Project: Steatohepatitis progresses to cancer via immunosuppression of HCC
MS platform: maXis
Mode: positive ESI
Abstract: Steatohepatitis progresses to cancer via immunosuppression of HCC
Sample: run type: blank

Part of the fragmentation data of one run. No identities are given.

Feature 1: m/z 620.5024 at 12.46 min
	(620.500 10000)
	(604.472 4531)
	(605.477 2517)
	(618.468 1626)
	(618.509 1511)
	(600.444 1050)
	(606.479 1050)
	(617.534 1036)
	(617.432 935)
	(618.939 878)
	(334.237 834)
	(617.473 762)
	(101.071 662)
	(475.983 604)
	(255.109 561)
	(560.443 561)
	(279.236 532)
	(121.083 518)

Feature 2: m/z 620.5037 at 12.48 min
	(620.508 10000)
	(604.476 6055)
	(618.479 3643)
	(605.470 3198)
	(334.245 1863)
	(202.116 1599)
	(576.441 1113)
	(618.922 1113)
	(618.407 1093)
	(600.472 992)
	(617.488 931)
	(567.377 870)
	(606.476 729)
	(524.908 709)
	(600.569 709)
	(617.421 709)
	(95.085 668)
	(97.064 668)

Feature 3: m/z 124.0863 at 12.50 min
	(124.086 10000)
	(83.059 192)

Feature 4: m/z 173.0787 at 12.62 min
	(173.077 10000)
	(130.061 3079)
	(151.944 1555)
	(85.089 1097)
	(85.073 945)
	(156.047 732)
	(160.101 671)

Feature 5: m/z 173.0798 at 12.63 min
	(173.077 10000)
	(130.060 2830)
	(151.940 707)
	(110.911 554)
	(170.053 431)

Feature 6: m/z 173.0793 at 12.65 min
	(173.080 10000)
	(128.108 944)
	(133.933 778)
	(152.951 361)

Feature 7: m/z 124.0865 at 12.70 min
	(124.087 10000)
	(124.038 1733)
	(123.091 895)
	(123.057 151)
	(123.963 147)

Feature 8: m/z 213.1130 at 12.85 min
	(213.114 10000)
	(130.086 3633)
	(153.021 977)

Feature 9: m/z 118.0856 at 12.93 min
	(118.084 10000)
	(94.947 1171)

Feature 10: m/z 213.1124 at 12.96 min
	(213.113 10000)
	(130.085 3633)
	(130.122 1200)
	(195.131 1133)
	(128.109 1100)
	(119.058 1033)
	(170.195 867)
	(172.105 867)
	(125.068 833)
	(131.083 767)
	(98.091 700)
	(149.046 600)
	(173.086 367)

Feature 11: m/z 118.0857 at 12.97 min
	(118.086 10000)
	(116.972 1707)
	(117.979 1262)
	(117.102 956)
	(117.959 853)
	(117.073 751)

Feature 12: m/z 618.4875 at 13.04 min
	(618.486 10000)
	(615.581 4055)
	(602.462 1681)
	(604.468 1622)
	(616.581 1372)
	(603.449 856)
	(615.508 826)
	(334.240 634)
	(575.533 634)
	(294.112 590)
	(300.286 561)
	(378.207 561)
	(420.261 531)
	(202.121 516)
	(290.891 516)
	(264.109 457)
	(310.312 457)
	(499.240 457)

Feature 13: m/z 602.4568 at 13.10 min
	(602.457 10000)
	(321.138 798)
	(293.141 687)
	(516.345 569)
	(446.264 431)
	(376.190 382)
	(334.150 368)
	(320.128 327)
	(322.151 327)
	(323.153 312)
	(306.732 305)
	(308.163 299)
	(458.817 271)
	(545.375 271)
	(377.197 243)
	(522.219 243)
	(572.397 243)
	(572.423 243)

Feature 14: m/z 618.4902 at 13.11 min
	(618.492 10000)
	(308.128 2676)
	(615.586 2241)
	(616.586 1730)
	(602.445 1218)
	(420.264 827)
	(278.123 782)
	(605.468 722)
	(616.466 722)
	(322.142 707)
	(202.102 616)
	(482.582 616)
	(602.370 602)
	(311.954 587)
	(565.392 587)
	(266.268 526)
	(294.112 526)
	(615.518 526)

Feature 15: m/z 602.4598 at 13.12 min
	(602.459 10000)
	(321.138 1417)
	(404.226 826)
	(587.427 675)
	(517.354 629)
	(334.140 554)
	(322.148 455)
	(390.210 455)
	(572.422 440)
	(376.188 432)
	(293.141 379)
	(474.298 334)
	(292.129 318)
	(348.154 273)
	(528.474 273)
	(600.549 273)
	(377.155 258)
	(502.327 258)

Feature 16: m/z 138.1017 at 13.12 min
	(138.103 10000)
	(118.959 1337)
	(115.962 1078)
	(80.947 905)

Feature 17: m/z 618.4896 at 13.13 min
	(618.489 10000)
	(615.577 3760)
	(616.580 1392)
	(602.459 1205)
	(604.499 889)
	(378.213 775)
	(616.529 746)
	(604.460 688)
	(308.132 646)
	(337.163 574)
	(605.466 574)
	(217.145 502)
	(615.311 502)
	(294.115 473)
	(295.119 459)
	(420.264 445)
	(135.126 430)
	(504.353 430)

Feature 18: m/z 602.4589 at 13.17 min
	(602.458 10000)
	(321.137 1092)
	(293.140 882)
	(322.145 805)
	(446.272 623)
	(572.409 441)
	(348.198 385)
	(308.127 371)
	(377.204 371)
	(599.556 371)
	(320.131 357)
	(348.166 357)
	(336.159 336)
	(475.294 329)
	(474.307 315)
	(530.357 301)
	(362.181 294)
	(376.238 294)

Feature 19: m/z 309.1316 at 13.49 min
	(309.134 10000)
	(291.178 1285)
	(242.838 1254)
	(235.100 1223)
	(90.974 1066)
	(140.928 941)
	(82.943 847)
	(267.134 815)
	(199.994 753)
	(264.889 753)
	(307.142 753)
	(286.791 721)
	(176.069 627)
	(183.015 627)
	(112.075 596)
	(80.945 564)
	(266.989 564)
	(110.058 533)

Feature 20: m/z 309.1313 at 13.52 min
	(309.135 10000)
	(240.965 1135)
	(290.263 922)
	(80.947 851)
	(198.050 851)
	(256.918 815)
	(172.034 780)
	(140.889 745)
	(246.181 745)
	(123.084 674)
	(242.846 638)
	(266.162 638)
	(288.112 390)

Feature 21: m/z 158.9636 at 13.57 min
	(90.975 10000)
	(158.965 319)

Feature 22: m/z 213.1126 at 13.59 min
	(213.115 10000)
	(130.090 2571)
	(171.985 1405)
	(116.983 1326)
	(186.992 1165)
	(110.052 884)
	(175.088 803)
	(198.093 803)
	(173.091 643)

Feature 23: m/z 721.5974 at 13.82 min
	(721.588 10000)
	(718.232 1192)
	(174.039 770)
	(719.081 742)
	(717.735 727)
	(603.407 596)
	(390.908 538)
	(267.184 523)
	(719.506 509)
	(316.120 480)
	(719.627 480)
	(157.123 465)
	(282.289 465)
	(347.258 465)
	(562.375 450)
	(614.430 450)
	(662.532 450)
	(389.212 436)

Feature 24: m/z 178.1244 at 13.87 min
	(178.125 10000)
	(119.049 1483)
	(138.091 1229)
	(108.077 1060)
	(150.070 1060)
	(135.987 932)
	(122.058 847)
	(80.944 805)
	(137.963 763)

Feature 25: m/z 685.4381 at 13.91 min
	(685.434 10000)
	(682.633 1400)
	(683.642 1202)
	(664.623 1157)
	(683.444 867)
	(683.595 822)
	(200.956 761)
	(682.208 761)
	(646.609 700)
	(681.967 670)
	(648.615 609)
	(681.709 563)
	(331.159 533)
	(682.522 533)
	(644.988 518)
	(82.065 487)
	(253.200 487)
	(282.278 457)

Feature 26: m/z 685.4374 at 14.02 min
	(685.438 10000)
	(682.622 1829)
	(682.696 1134)
	(683.511 995)
	(683.630 880)
	(491.825 856)
	(546.748 856)
	(681.443 787)
	(233.988 764)
	(681.958 741)
	(348.237 718)
	(217.121 695)
	(537.260 695)
	(669.518 671)
	(384.768 648)
	(669.628 648)
	(101.068 625)
	(300.306 625)

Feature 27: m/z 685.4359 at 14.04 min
	(685.433 10000)
	(682.576 710)
	(682.640 656)
	(302.715 619)
	(176.069 583)
	(665.619 547)
	(405.268 528)
	(193.093 510)
	(244.095 510)
	(282.278 510)
	(622.418 510)
	(670.700 510)
	(90.977 492)
	(167.027 474)
	(216.922 474)
	(615.647 474)
	(99.081 455)
	(619.561 455)

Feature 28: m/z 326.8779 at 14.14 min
	(90.975 10000)
	(158.962 5474)
	(261.892 1705)
	(279.904 1672)
	(243.765 1311)
	(230.871 1279)
	(243.866 1279)
	(245.880 1180)
	(259.019 1115)
	(124.087 1082)
	(158.939 1049)
	(202.873 1049)
	(267.123 951)
	(284.908 951)
	(132.989 853)
	(239.884 853)
	(134.016 820)
	(135.000 754)

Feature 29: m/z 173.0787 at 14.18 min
	(173.078 10000)
	(130.059 1753)
	(148.977 712)
	(131.067 356)

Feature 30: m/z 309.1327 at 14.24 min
	(309.134 10000)
	(240.925 2146)
	(163.039 1951)
	(226.949 1610)
	(307.146 1464)
	(307.170 1464)
	(189.947 1171)
	(82.942 1122)
	(172.976 1122)
	(243.950 1122)
	(175.035 1073)
	(242.849 1073)
	(166.111 1024)
	(248.106 975)
	(165.066 927)
	(140.898 878)
	(159.090 878)
	(139.999 829)

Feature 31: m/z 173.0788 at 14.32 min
	(173.077 10000)
	(158.970 1047)

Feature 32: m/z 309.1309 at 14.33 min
	(309.131 10000)
	(90.975 3320)
	(135.083 1547)
	(172.979 1132)
	(241.987 1132)
	(307.196 1132)
	(221.109 1019)
	(142.127 944)
	(229.983 944)
	(307.164 755)
	(138.902 717)
	(148.022 717)
	(158.956 717)
	(229.083 717)
	(231.952 679)
	(307.259 679)
	(209.072 641)
	(124.084 528)

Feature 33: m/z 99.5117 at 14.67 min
	(97.008 10000)
	(89.002 8193)
	(88.003 7661)
	(96.961 1915)
	(89.946 1595)
	(78.999 1489)
	(92.946 1489)
	(96.007 1489)

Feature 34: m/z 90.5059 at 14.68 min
	(88.003 10000)
	(87.003 7949)
	(77.997 1282)
	(78.997 883)
	(74.999 712)
	(89.001 456)
	(83.997 299)
	(88.968 228)

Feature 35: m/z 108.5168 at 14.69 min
	(87.002 10000)
	(98.013 3794)
	(96.007 3186)
	(77.997 1427)
	(107.016 714)
	(94.010 577)
	(86.005 501)
	(78.998 486)
	(100.941 486)
	(86.910 425)
	(90.950 395)
	(88.934 258)

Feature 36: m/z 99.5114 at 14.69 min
	(97.009 10000)
	(87.004 5781)
	(88.003 4749)
	(89.001 3269)
	(96.009 2849)
	(98.008 1676)
	(95.032 978)
	(79.995 866)
	(93.002 866)
	(78.996 838)
	(92.945 670)
	(80.950 643)
	(77.995 307)

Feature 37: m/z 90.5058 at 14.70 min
	(87.003 10000)
	(88.004 6724)
	(89.001 2114)
	(78.997 1893)
	(82.996 801)
	(77.995 681)
	(79.016 351)
	(83.999 311)

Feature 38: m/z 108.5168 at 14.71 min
	(87.003 10000)
	(96.008 8540)
	(98.012 5078)
	(77.996 1913)
	(82.990 911)
	(86.002 843)
	(88.951 729)
	(94.012 684)
	(76.999 615)
	(105.011 615)
	(99.949 569)
	(97.027 547)

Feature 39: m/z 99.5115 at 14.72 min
	(97.009 10000)
	(87.002 7271)
	(96.007 5176)
	(88.003 3416)
	(88.024 1057)
	(89.004 1057)
	(98.000 968)
	(84.995 898)
	(92.000 598)
	(79.991 546)
	(90.947 546)
	(79.018 528)
	(76.929 475)
	(77.995 458)
	(91.008 458)

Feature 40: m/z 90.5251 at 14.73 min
	(87.003 10000)
	(88.003 3213)
	(77.997 1448)
	(78.998 979)
	(83.996 453)
	(88.025 360)
	(79.016 356)
	(82.995 222)

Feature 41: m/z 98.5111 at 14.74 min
	(87.003 10000)
	(96.008 4575)
	(88.002 4546)
	(97.008 3342)
	(89.003 1378)
	(78.999 1261)
	(90.950 880)
	(83.998 850)
	(77.994 674)
	(96.083 381)

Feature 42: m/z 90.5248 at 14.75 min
	(87.003 10000)
	(88.003 2294)
	(77.997 1901)
	(79.019 1121)
	(88.021 1077)
	(78.994 254)
	(82.996 254)
	(83.986 236)

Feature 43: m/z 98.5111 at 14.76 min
	(87.003 10000)
	(97.008 5742)
	(88.003 4658)
	(96.009 4548)
	(86.004 1300)
	(82.996 1191)
	(83.995 1119)
	(77.998 975)
	(90.947 867)
	(95.009 867)
	(90.936 686)

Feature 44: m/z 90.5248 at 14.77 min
	(87.003 10000)
	(88.004 1788)
	(79.016 1177)
	(88.023 999)
	(77.997 917)
	(78.997 719)

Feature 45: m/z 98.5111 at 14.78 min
	(96.010 10000)
	(87.001 8359)
	(97.008 6724)
	(95.010 3032)
	(77.997 2705)
	(94.884 1311)
	(86.002 1229)
	(79.994 1147)
	(78.998 942)

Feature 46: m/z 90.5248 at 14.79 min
	(87.003 10000)
	(88.003 1737)
	(77.998 1440)
	(88.022 1334)
	(79.016 815)
	(89.016 318)
	(77.982 290)
	(82.996 268)

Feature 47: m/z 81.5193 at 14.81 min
	(79.017 10000)
	(76.513 5459)
	(77.516 573)
	(76.949 543)
	(77.996 453)
	(79.516 407)
	(76.438 347)
	(76.605 347)

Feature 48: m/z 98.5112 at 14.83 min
	(87.002 10000)
	(96.007 4880)
	(97.005 1307)
	(86.005 1263)
	(77.996 762)
	(94.994 719)
	(90.944 697)
	(82.993 610)
	(88.006 588)
	(95.011 305)

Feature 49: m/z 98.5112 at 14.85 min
	(87.003 10000)
	(96.008 3359)
	(95.010 915)
	(77.998 635)
	(88.929 355)
	(95.032 345)
	(97.007 323)
	(88.949 280)
	(82.992 248)

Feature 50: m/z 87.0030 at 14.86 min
	(75.008 10000)
	(84.013 8731)
	(76.998 6903)
	(87.002 3662)

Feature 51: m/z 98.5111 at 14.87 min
	(87.002 10000)
	(96.009 7578)
	(77.996 1053)
	(97.006 979)
	(77.001 710)
	(86.000 649)
	(90.948 502)
	(95.881 453)
	(88.950 379)

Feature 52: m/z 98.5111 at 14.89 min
	(87.003 10000)
	(96.009 4355)
	(77.995 905)
	(86.007 743)
	(90.945 533)
	(97.009 459)
	(90.006 412)
	(77.896 257)
	(93.956 230)

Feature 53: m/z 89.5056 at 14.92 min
	(87.003 10000)
	(77.997 1409)
	(86.005 1089)
	(82.996 289)
	(88.005 218)

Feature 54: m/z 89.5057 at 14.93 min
	(87.003 10000)
	(77.997 2010)
	(86.006 1096)
	(82.994 202)

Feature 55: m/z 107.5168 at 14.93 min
	(93.020 10000)
	(104.036 6187)
	(84.014 5981)
	(95.011 5156)
	(96.014 4536)
	(89.997 3093)
	(98.011 2991)
	(88.951 2886)
	(77.001 2681)
	(86.005 2681)
	(96.000 1855)

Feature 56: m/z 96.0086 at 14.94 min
	(87.003 10000)
	(96.009 4165)
	(77.999 1676)
	(86.006 1015)
	(90.946 620)
	(82.995 298)
	(81.941 290)
	(75.012 282)
	(78.995 282)
	(84.013 242)
	(77.000 234)
	(79.940 218)
	(92.000 210)

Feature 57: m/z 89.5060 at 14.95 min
	(87.003 10000)
	(77.998 1740)
	(86.005 702)
	(88.005 469)
	(77.001 233)

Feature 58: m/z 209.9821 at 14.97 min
	(84.958 10000)
	(125.985 6143)
	(88.949 3142)
	(143.992 3000)
	(178.931 2571)
	(168.922 1619)
	(102.972 1523)
	(113.965 1523)
	(204.839 1523)
	(133.012 1476)
	(190.864 1476)
	(116.969 1428)
	(193.123 1428)
	(130.970 1381)
	(133.959 1381)
	(177.039 1381)
	(189.116 1381)
	(159.971 1333)

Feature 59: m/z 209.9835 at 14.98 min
	(84.960 10000)
	(125.985 7769)
	(167.014 6265)
	(102.971 2961)
	(143.996 2576)
	(97.990 2404)
	(168.929 2146)
	(188.104 2017)
	(147.962 1803)
	(171.964 1760)
	(188.972 1760)
	(100.943 1716)
	(90.947 1674)
	(176.983 1545)
	(187.116 1503)
	(126.992 1459)
	(133.982 1459)
	(143.960 1416)

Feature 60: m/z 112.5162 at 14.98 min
	(90.946 10000)
	(99.012 7798)
	(97.009 7114)
	(88.003 5444)
	(87.003 4319)
	(100.943 4146)
	(98.007 2798)
	(96.008 2438)
	(99.947 1992)
	(106.013 1918)
	(77.998 1832)
	(90.006 1077)
	(100.023 1027)
	(107.015 1027)
	(88.950 966)
	(88.020 928)
	(88.997 879)
	(84.993 842)

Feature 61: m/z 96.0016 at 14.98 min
	(87.003 10000)
	(86.005 2131)
	(77.997 1825)
	(90.946 1519)
	(88.953 919)
	(85.933 474)
	(81.939 460)
	(82.935 446)
	(93.021 446)
	(92.976 404)
	(94.063 320)
	(93.130 306)

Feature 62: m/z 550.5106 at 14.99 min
	(526.992 10000)
	(538.503 8130)
	(527.498 2576)
	(539.005 1609)
	(517.981 870)
	(341.940 798)
	(527.996 787)
	(539.505 763)
	(115.961 751)
	(511.335 679)
	(538.020 632)
	(529.496 608)
	(133.964 572)
	(543.504 536)
	(525.992 524)
	(540.978 524)
	(537.004 500)
	(131.973 489)

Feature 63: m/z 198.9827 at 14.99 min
	(155.973 10000)
	(173.985 7163)
	(118.944 5386)
	(177.955 4092)
	(150.969 3394)
	(132.957 3203)
	(111.985 2905)
	(159.943 2800)
	(90.947 2444)
	(128.943 2336)
	(158.962 2242)
	(195.968 2076)
	(136.952 1981)
	(142.955 1720)
	(129.997 1459)
	(177.981 1376)
	(98.974 1246)
	(159.967 1222)

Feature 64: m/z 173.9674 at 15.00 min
	(90.947 10000)
	(90.902 4221)
	(150.968 3501)
	(148.975 3250)
	(167.972 3223)
	(121.009 2834)
	(149.962 2778)
	(150.016 2612)
	(131.002 2556)
	(132.958 2306)
	(131.974 2222)
	(159.964 2000)
	(100.943 1945)
	(84.959 1888)
	(132.002 1583)
	(113.962 1555)
	(131.951 1417)
	(149.939 1417)

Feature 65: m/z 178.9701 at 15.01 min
	(177.007 10000)
	(131.001 7959)
	(149.014 7763)
	(139.963 4175)
	(95.972 3979)
	(158.967 3881)
	(167.023 3834)
	(114.970 3543)
	(176.974 3543)
	(98.975 3252)
	(116.985 3107)
	(159.972 3056)
	(129.980 2135)
	(118.940 1990)
	(168.924 1893)
	(86.973 1844)
	(112.939 1844)
	(160.105 1844)
